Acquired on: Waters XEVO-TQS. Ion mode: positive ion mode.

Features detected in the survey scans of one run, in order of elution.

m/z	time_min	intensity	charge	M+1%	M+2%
303.564	4.16	5.9e7	-	-	-
306.084	4.16	4.1e7	-	-	-
321.082	4.16	3.4e7	-	-	-
321.208	4.16	3.4e7	-	-	-
320.326	4.16	3.3e7	-	-	-
323.351	4.19	3.4e7	-	-	-
282.201	4.19	2.8e7	-	-	-
281.949	4.19	2.8e7	-	-	-
282.264	4.19	2.6e7	-	-	-
339.294	4.23	1.3e8	2	24	-
338.474	4.23	1.3e8	-	-	-
339.357	4.23	1.2e8	2	31	-
338.411	4.23	1.0e8	-	-	-
348.116	4.23	4.8e7	-	-	-
348.053	4.23	4.8e7	-	-	-
348.242	4.23	4.8e7	-	-	-
348.431	4.23	4.7e7	-	-	-
348.305	4.23	4.6e7	-	-	-
348.368	4.23	4.6e7	-	-	-
347.989	4.23	4.6e7	-	-	-
347.927	4.23	4.6e7	-	-	-
348.494	4.23	4.3e7	-	-	-
347.864	4.23	4.2e7	-	-	-
228.949	4.23	4.2e7	-	-	-
229.012	4.23	4.2e7	-	-	-
347.800	4.23	3.9e7	-	-	-
229.264	4.23	3.9e7	-	-	-
226.870	4.23	3.5e7	-	-	-
347.737	4.23	3.5e7	-	-	-
227.122	4.23	3.5e7	-	-	-
227.185	4.23	3.4e7	-	-	-
226.743	4.23	3.3e7	-	-	-
227.248	4.23	3.2e7	-	-	-
226.807	4.23	3.2e7	-	-	-
227.311	4.23	3.0e7	-	-	-
282.138	4.23	3.0e7	-	-	-
321.271	4.23	2.8e7	-	-	-
282.075	4.23	2.7e7	-	-	-
281.886	4.23	2.7e7	-	-	-
281.823	4.23	2.6e7	-	-	-
282.012	4.23	2.5e7	-	-	-
281.760	4.23	2.4e7	-	-	-
281.634	4.23	2.2e7	-	-	-
229.138	4.26	4.0e7	-	-	-
340.113	4.26	3.9e7	-	-	-
341.121	4.26	3.9e7	-	-	-
340.806	4.26	3.9e7	-	-	-
229.075	4.26	3.8e7	-	-	-
340.176	4.26	3.8e7	-	-	-
286.171	4.26	3.8e7	-	-	-
286.108	4.26	3.8e7	-	-	-
340.617	4.26	3.8e7	-	-	-
285.856	4.26	3.8e7	-	-	-
339.987	4.26	3.8e7	-	-	-
319.948	4.26	3.7e7	-	-	-
319.822	4.26	3.7e7	-	-	-
285.982	4.26	3.7e7	-	-	-
340.050	4.26	3.7e7	-	-	-
286.297	4.26	3.6e7	-	-	-
244.452	4.26	3.6e7	-	-	-
285.919	4.26	3.6e7	-	-	-
285.793	4.26	3.5e7	-	-	-
340.239	4.26	3.5e7	-	-	-
228.823	4.26	3.5e7	-	-	-
285.730	4.26	3.5e7	-	-	-
340.428	4.26	3.5e7	-	-	-
286.234	4.26	3.4e7	-	-	-
340.680	4.26	3.4e7	-	-	-
285.667	4.26	3.4e7	-	-	-
340.554	4.26	3.4e7	-	-	-
285.604	4.26	3.3e7	-	-	-
340.491	4.26	3.2e7	-	-	-
302.933	4.26	3.1e7	-	-	-
302.744	4.26	3.0e7	-	-	-
340.365	4.26	2.9e7	-	-	-
228.634	4.26	2.8e7	-	-	-
286.360	4.26	2.8e7	-	-	-
281.697	4.26	2.5e7	-	-	-
244.641	4.29	1.3e8	-	-	-
244.578	4.29	1.3e8	-	-	-
172.544	4.29	1.3e8	-	-	-
245.398	4.29	1.3e8	-	-	-
173.363	4.29	1.0e8	-	-	-
172.481	4.29	9.9e7	-	-	-
244.515	4.29	9.6e7	-	-	-
245.461	4.29	8.4e7	-	-	-
323.036	4.29	6.0e7	-	-	-
322.973	4.29	6.0e7	-	-	-
173.426	4.29	5.9e7	-	-	-
323.162	4.29	5.8e7	-	-	-
322.910	4.29	5.8e7	-	-	-
323.099	4.29	5.5e7	-	-	-
323.225	4.29	5.4e7	-	-	-
173.489	4.29	5.4e7	-	-	-
322.784	4.29	5.2e7	-	-	-
322.721	4.29	5.0e7	-	-	-
322.657	4.29	4.6e7	-	-	-
322.531	4.29	4.2e7	-	-	-
286.045	4.29	3.6e7	-	-	-
246.406	4.29	3.0e7	-	-	-
172.607	4.33	1.3e8	-	-	-
340.932	4.33	3.7e7	-	-	-
301.988	4.36	1.3e8	-	-	-
302.051	4.36	1.3e8	2	28	-
302.114	4.36	1.3e8	-	-	-
301.862	4.36	1.3e8	2	57	-
301.925	4.36	1.3e8	2	39	-
301.799	4.36	1.2e8	-	-	-
301.736	4.36	1.2e8	-	-	-
302.240	4.36	1.2e8	-	-	-
302.177	4.36	1.2e8	-	-	-
301.673	4.36	1.2e8	-	-	-
301.610	4.36	1.1e8	-	-	-
301.547	4.36	1.1e8	-	-	-
302.303	4.36	1.1e8	-	-	-
301.484	4.36	1.0e8	-	-	-
301.421	4.36	7.1e7	-	-	-
357.190	4.36	4.4e7	-	-	-
357.127	4.36	4.4e7	-	-	-
357.064	4.36	4.2e7	-	-	-
320.074	4.36	4.0e7	-	-	-
320.011	4.36	4.0e7	-	-	-
356.875	4.36	4.0e7	-	-	-
229.201	4.36	4.0e7	-	-	-
320.200	4.36	3.8e7	-	-	-
340.869	4.36	3.8e7	-	-	-
340.995	4.36	3.7e7	-	-	-
229.327	4.36	3.6e7	-	-	-
341.184	4.36	3.6e7	-	-	-
319.885	4.36	3.5e7	-	-	-
320.263	4.36	3.5e7	-	-	-
340.743	4.36	3.4e7	-	-	-
319.696	4.36	3.3e7	-	-	-
228.760	4.36	3.3e7	-	-	-
319.759	4.36	3.3e7	-	-	-
283.209	4.36	3.0e7	-	-	-
402.244	4.36	2.9e7	-	-	-
283.083	4.36	2.8e7	-	-	-
229.390	4.36	2.7e7	-	-	-
341.310	4.36	2.6e7	-	-	-
260.018	4.40	5.8e7	-	-	-
259.955	4.40	5.7e7	-	-	-
259.892	4.40	5.6e7	-	-	-
322.847	4.40	5.5e7	-	-	-
259.766	4.40	5.2e7	-	-	-
259.829	4.40	4.9e7	-	-	-
259.703	4.40	4.6e7	-	-	-
259.640	4.40	4.6e7	-	-	-
323.288	4.40	4.4e7	-	-	-
322.594	4.40	4.4e7	-	-	-
320.137	4.40	3.8e7	-	-	-
322.468	4.40	3.4e7	-	-	-
341.247	4.40	3.3e7	-	-	-
264.430	4.40	2.5e7	-	-	-
338.348	4.43	5.1e7	-	-	-
174.434	4.43	2.7e7	-	-	-
289.196	4.46	3.0e7	-	-	-
289.007	4.46	3.0e7	-	-	-
288.818	4.46	3.0e7	-	-	-
289.070	4.46	3.0e7	-	-	-
288.881	4.46	3.0e7	-	-	-
288.944	4.46	2.9e7	-	-	-
288.692	4.46	2.8e7	-	-	-
288.755	4.46	2.7e7	-	-	-
289.259	4.46	2.4e7	-	-	-
114.811	4.50	1.3e8	-	-	-
115.189	4.50	1.3e8	-	-	-
114.748	4.50	1.3e8	-	-	-
114.874	4.50	1.3e8	-	-	-
135.484	4.50	1.2e8	-	-	-
115.315	4.50	1.2e8	-	-	-
114.496	4.50	1.1e8	-	-	-
152.376	4.50	1.1e8	-	-	-
136.367	4.50	1.1e8	-	-	-
151.430	4.50	8.9e7	-	-	-
152.439	4.50	5.1e7	-	-	-
136.430	4.50	4.7e7	-	-	-
153.888	4.50	3.2e7	-	-	-
226.996	4.50	3.2e7	-	-	-
154.140	4.50	3.2e7	-	-	-
153.951	4.50	3.0e7	-	-	-
154.077	4.50	3.0e7	-	-	-
289.133	4.50	2.9e7	-	-	-
154.014	4.50	2.9e7	-	-	-
154.203	4.50	2.9e7	-	-	-
153.825	4.50	2.8e7	-	-	-
153.699	4.50	2.7e7	-	-	-
153.636	4.50	2.7e7	-	-	-
153.762	4.50	2.6e7	-	-	-
288.629	4.50	2.5e7	-	-	-
115.000	4.53	1.3e8	-	-	-
115.252	4.53	1.3e8	-	-	-
113.487	4.53	1.3e8	-	-	-
114.685	4.53	1.3e8	-	-	-
114.622	4.53	1.2e8	-	-	-
114.559	4.53	1.0e8	-	-	-
115.378	4.53	7.9e7	-	-	-
227.059	4.53	3.4e7	-	-	-
226.680	4.53	2.8e7	-	-	-
244.200	4.60	2.2e7	-	-	-
